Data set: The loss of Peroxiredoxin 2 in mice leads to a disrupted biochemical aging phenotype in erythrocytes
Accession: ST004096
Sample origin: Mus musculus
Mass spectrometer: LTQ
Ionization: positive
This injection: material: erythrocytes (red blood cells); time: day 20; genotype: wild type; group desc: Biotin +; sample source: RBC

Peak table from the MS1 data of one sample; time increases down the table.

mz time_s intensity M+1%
577.0 214 8.9e3 -
486.3 214 6.2e3 -
357.2 215 2.8e4 -
289.1 215 2.3e4 -
337.1 215 1.5e4 -
250.4 215 1.3e4 -
410.3 215 1.2e4 -
696.3 215 8.8e3 -
407.1 215 7.9e3 -
297.0 215 3.1e4 -
313.0 215 2.8e4 -
311.9 215 2.3e4 -
329.2 215 2.0e4 -
265.1 215 1.9e4 -
291.1 215 1.5e4 -
332.3 215 1.0e4 -
405.1 215 7.4e3 -
349.1 215 6.9e3 -
347.6 215 6.8e3 -
364.2 215 3.0e4 -
441.0 215 8.6e3 -
333.0 216 9.4e3 -
262.1 216 1.4e4 -
310.1 216 1.2e4 -
411.5 217 3.0e4 -
327.1 217 2.5e4 -
305.1 217 1.7e4 -
344.1 217 1.5e4 -
328.2 217 1.1e4 -
334.2 217 7.2e3 -
338.1 217 6.8e3 -
438.2 217 6.7e3 -
343.1 217 2.2e4 -
342.2 217 9.1e3 -
336.2 217 8.0e3 -
293.0 218 1.2e4 -
345.3 218 7.7e3 -
273.1 218 2.5e4 -
810.8 218 1.0e4 40
337.1 218 8.5e3 -
412.1 218 1.5e4 -
379.2 219 3.9e4 11
378.0 219 1.5e4 -
375.4 219 9.1e3 -
740.2 219 6.5e3 -
377.3 219 8.9e3 -
381.8 219 8.6e3 -
486.2 219 6.4e3 -
386.3 220 2.3e4 -
170.1 220 3.0e4 -
145.1 220 2.4e4 -
162.1 220 1.9e4 -
119.1 220 1.5e4 -
409.0 220 9.5e3 -
478.1 220 6.8e3 -
333.9 221 7.7e3 -
410.5 221 1.7e4 -
311.3 221 1.1e4 -
121.2 222 1.8e4 -
360.0 222 1.4e4 -
365.1 222 9.9e3 -
359.2 222 6.8e3 -
361.1 222 6.7e3 -
416.2 222 6.4e3 -
401.4 223 4.7e4 -
319.0 223 2.9e4 28
392.9 223 1.2e4 -
404.3 223 7.5e3 -
341.1 223 6.7e3 -
176.1 223 3.9e4 -
409.0 223 2.3e4 -
408.2 223 1.4e4 -
159.2 224 2.2e4 -
146.1 224 1.8e4 -
261.3 224 1.1e4 -
413.5 224 7.7e3 -
390.4 224 1.0e4 -
143.2 225 2.6e4 -
408.6 225 1.2e4 -
412.6 225 9.1e3 -
389.3 225 7.3e3 -
160.2 226 2.8e4 -
386.2 226 8.4e3 -
536.0 226 7.5e3 -
240.1 226 5.1e4 -
321.2 226 3.3e4 -
423.4 226 3.0e4 19
414.6 226 1.1e4 -
422.6 226 9.9e3 -
430.4 227 2.2e4 19
480.2 227 8.6e3 -
811.1 227 7.0e3 -
455.1 227 6.8e3 -
415.2 227 6.6e3 -
411.2 227 2.4e4 44
311.9 227 1.5e4 -
432.4 227 7.9e3 -
387.3 227 6.7e3 -
439.4 227 6.7e3 -
437.5 227 6.4e3 -
421.5 227 6.3e3 -
294.2 227 1.2e4 -
266.0 227 9.4e3 -
343.5 227 6.8e3 -
163.1 228 3.9e4 -
100.2 228 3.4e4 -
462.2 228 1.3e4 -
292.1 228 9.6e3 -
118.2 228 1.6e4 -
388.3 228 1.3e4 -
125.2 228 1.1e4 -
403.4 228 7.6e3 -
378.0 229 3.0e4 -
377.1 229 2.5e4 -
376.2 229 1.7e4 -
379.1 229 1.5e4 41
335.2 229 1.4e4 -
361.2 229 1.1e4 -
359.3 229 1.0e4 -
360.2 229 8.7e3 -
422.1 229 6.9e3 -
382.2 229 6.8e3 -
371.5 229 6.3e3 -
259.1 229 3.5e4 -
319.0 229 3.1e4 -
282.1 229 1.1e4 -
375.4 229 9.7e3 -
381.1 229 6.4e3 -
445.3 229 3.2e4 16
447.8 229 6.8e3 -
329.2 230 2.4e4 -
452.2 230 1.8e4 -
258.1 230 1.4e4 -
452.8 230 1.4e4 -
410.0 230 1.2e4 -
436.8 230 6.8e3 -
398.2 230 6.3e3 -
455.2 230 6.3e3 -
453.1 230 9.7e3 -
432.2 230 8.9e3 -
810.7 230 8.9e3 -
243.1 232 2.4e4 -
407.5 232 9.1e3 -
336.3 232 7.5e3 -
719.0 232 2.5e4 27
467.3 232 2.3e4 26
233.3 233 3.0e4 -
854.5 233 9.3e3 57
458.8 233 8.5e3 -
389.6 233 6.2e3 -
228.0 233 2.8e4 -
474.3 233 1.9e4 42
275.1 233 8.5e3 -
390.4 234 6.8e3 -
437.1 234 6.6e3 -
315.0 234 1.0e4 -
434.2 234 8.8e3 -
362.1 235 2.7e4 -
216.1 235 2.6e4 -
410.4 235 1.7e4 -
384.3 235 9.5e3 -
370.2 235 8.3e3 -
436.1 235 7.7e3 -
379.2 235 6.9e3 -
439.1 235 6.3e3 -
411.0 235 1.9e4 -
368.3 235 7.0e3 -
211.1 235 3.8e4 -
189.0 235 3.2e4 -
242.1 235 2.3e4 -
312.0 235 1.0e4 -
436.3 235 7.0e3 -
496.2 236 1.8e4 -
260.0 236 1.7e4 -
346.1 236 1.4e4 -
618.9 236 9.6e3 44
244.1 236 2.1e4 -
310.1 236 1.4e4 -
453.9 236 9.5e3 -
415.4 236 6.7e3 -
321.0 237 2.0e4 -
303.1 237 1.8e4 -
322.1 237 1.6e4 -
326.3 237 1.3e4 -
427.1 237 6.8e3 -
388.2 237 6.8e3 -
318.9 237 4.8e4 -
319.9 237 3.4e4 -
301.1 237 3.0e4 -
302.1 237 2.6e4 -
318.1 237 1.3e4 -
406.1 237 8.0e3 -
191.1 237 2.6e4 -
511.5 237 1.2e4 25
416.2 237 9.0e3 -
449.3 237 6.5e3 -
467.1 237 6.5e3 -
349.2 237 6.3e3 -
511.2 238 2.7e4 11
252.1 238 1.2e4 -
511.9 238 1.1e4 -
412.8 238 1.1e4 -
435.3 238 1.0e4 -
381.2 238 8.7e3 -
172.3 238 5.6e4 -
218.0 238 4.2e4 -
227.1 238 4.0e4 -
518.4 238 1.8e4 38
446.1 238 6.3e3 -
366.2 239 1.5e4 -
376.2 239 8.5e3 -
509.8 239 6.9e3 -
540.3 239 6.4e3 -
356.2 239 8.0e3 -
377.2 239 7.2e3 -
232.1 239 2.2e4 -
412.3 239 1.2e4 -
408.9 239 9.8e3 -
132.2 240 1.6e4 -
333.1 240 1.6e4 -
413.3 240 1.0e4 -
388.5 240 6.5e3 -
526.1 240 6.2e3 -
533.4 240 2.7e4 22
385.3 240 1.8e4 -
535.9 240 8.5e3 -
334.1 240 8.0e3 -
331.1 241 2.0e4 -
540.5 241 1.8e4 18
126.2 241 8.9e3 -
390.3 241 9.7e3 -
410.1 242 1.2e4 -
475.8 242 1.0e4 -
810.4 242 6.3e3 -
496.0 242 1.4e4 -
394.5 243 4.6e4 -
208.1 243 2.9e4 -
555.5 243 2.8e4 15
411.2 243 2.4e4 -
432.2 243 6.4e3 -
348.1 243 6.3e3 -
359.1 243 3.7e4 26
410.8 243 2.2e4 -
562.2 243 1.5e4 -
361.2 243 1.2e4 -
343.2 244 1.1e4 -
561.9 244 8.8e3 49
398.1 244 7.1e3 -
254.1 244 2.8e4 -
268.1 245 2.2e4 -
322.2 245 1.0e4 -
478.4 245 6.3e3 -
329.2 245 2.5e4 -
584.4 245 2.0e4 -
577.3 245 1.8e4 -
128.3 245 1.3e4 -
499.1 245 9.1e3 39
341.2 245 7.7e3 -
353.1 245 6.7e3 -
141.2 246 2.4e4 -
355.2 246 1.1e4 -
389.2 246 6.9e3 -
356.1 246 3.8e4 35
433.1 246 7.2e3 -
113.2 246 1.1e4 -
408.4 246 1.1e4 -
369.3 246 1.1e4 -
333.1 246 1.0e4 -
231.0 247 1.9e4 -
414.2 247 1.0e4 -
336.2 247 9.4e3 -
365.1 247 6.9e3 -
328.1 247 1.4e4 -
606.5 247 1.3e4 -
415.3 247 7.7e3 -
407.4 248 1.5e4 -
332.1 248 1.1e4 -
371.2 248 6.8e3 -
270.1 248 2.9e4 -
287.1 248 1.6e4 -
370.2 248 8.6e3 -
621.4 249 1.9e4 -
628.5 249 7.6e3 -
326.1 249 1.6e4 -
347.1 250 2.0e4 -
409.1 250 1.2e4 -
406.7 250 1.5e4 -
643.4 250 8.8e3 -
611.1 250 6.8e3 -
576.1 250 6.6e3 -
255.1 251 4.0e4 -
303.2 251 1.5e4 -
405.4 251 1.2e4 -
253.2 251 2.2e4 -
315.2 251 2.1e4 -
445.5 251 7.3e3 -
441.3 251 6.3e3 -
390.0 252 2.2e4 -
502.0 252 1.4e4 -
420.1 252 8.7e3 -
339.2 252 8.1e3 -
670.3 252 2.3e4 -
372.5 252 2.1e4 -
298.1 252 2.0e4 -
374.2 252 9.9e3 -
592.9 252 4.8e4 32
373.2 252 2.1e4 -
946.3 252 1.5e4 63
377.1 252 1.4e4 -
447.8 252 1.1e4 -
503.9 252 9.3e3 -
642.2 252 7.9e3 -
624.1 252 7.6e3 -
364.3 252 7.3e3 -
462.1 252 7.0e3 -
672.3 253 3.3e4 27
671.4 253 2.5e4 -
333.0 253 1.6e4 -
393.3 253 1.1e4 -
389.1 253 1.0e4 -
668.9 253 9.7e3 -
421.1 253 9.0e3 -
322.2 253 8.9e3 -
834.6 253 8.8e3 -
542.6 253 8.2e3 -
610.1 253 7.4e3 -
120.2 253 6.8e3 -
412.4 253 1.4e4 -
402.3 253 1.2e4 -
375.1 253 1.0e4 -
428.3 253 6.6e3 -
710.0 254 6.2e3 -
433.3 254 4.3e4 26
464.3 254 8.2e3 -
687.5 254 7.1e3 -
439.1 254 7.9e3 -
352.9 254 7.3e3 -
103.2 255 3.9e4 -
489.5 255 6.5e3 -
416.2 255 6.5e3 -
479.2 256 1.0e4 -
666.3 256 1.5e4 50
174.2 257 4.6e4 -
157.2 257 4.1e4 -
332.1 257 8.9e3 -
142.2 257 7.9e3 -
382.1 257 7.7e3 -
347.5 257 6.5e3 -
226.1 257 2.3e4 -
355.2 257 1.8e4 -
390.4 257 1.7e4 -
493.9 257 1.5e4 -
322.3 257 9.0e3 -
388.5 257 8.7e3 -
372.1 257 1.3e4 -
449.3 257 8.3e3 -
498.2 257 7.5e3 -
495.6 257 6.3e3 -
315.2 258 1.5e4 -
372.3 258 1.2e4 -
811.1 258 1.2e4 -
415.2 258 8.2e3 -
434.8 258 7.2e3 -
381.1 258 7.1e3 -
187.0 258 5.3e4 -
277.2 258 1.9e4 -
294.1 258 1.6e4 -
336.4 258 1.1e4 -
398.1 258 8.8e3 -
507.0 258 7.3e3 -
334.4 258 7.3e3 -
155.1 259 3.0e4 -
508.4 259 2.2e4 -
513.0 259 1.0e4 36
358.2 259 7.0e3 -
428.0 259 6.3e3 -
448.1 259 2.2e4 -
409.3 259 1.7e4 -
411.1 260 2.5e4 -
423.3 260 1.1e4 -
528.2 260 8.6e3 -
343.5 260 7.8e3 -
422.1 260 7.3e3 -
413.3 260 1.7e4 -
523.1 260 1.2e4 33
441.0 260 7.0e3 -
412.0 260 2.1e4 -
343.0 260 1.6e4 -
416.1 260 8.3e3 -
462.7 260 6.6e3 -
363.1 261 8.3e3 -
364.0 261 6.5e3 -
536.1 261 6.2e3 -
362.0 261 1.9e4 -
412.5 261 1.0e4 -
533.0 261 7.5e3 -
538.3 261 7.3e3 -
379.2 261 7.0e3 -
122.2 262 9.9e3 -
537.8 262 9.7e3 -
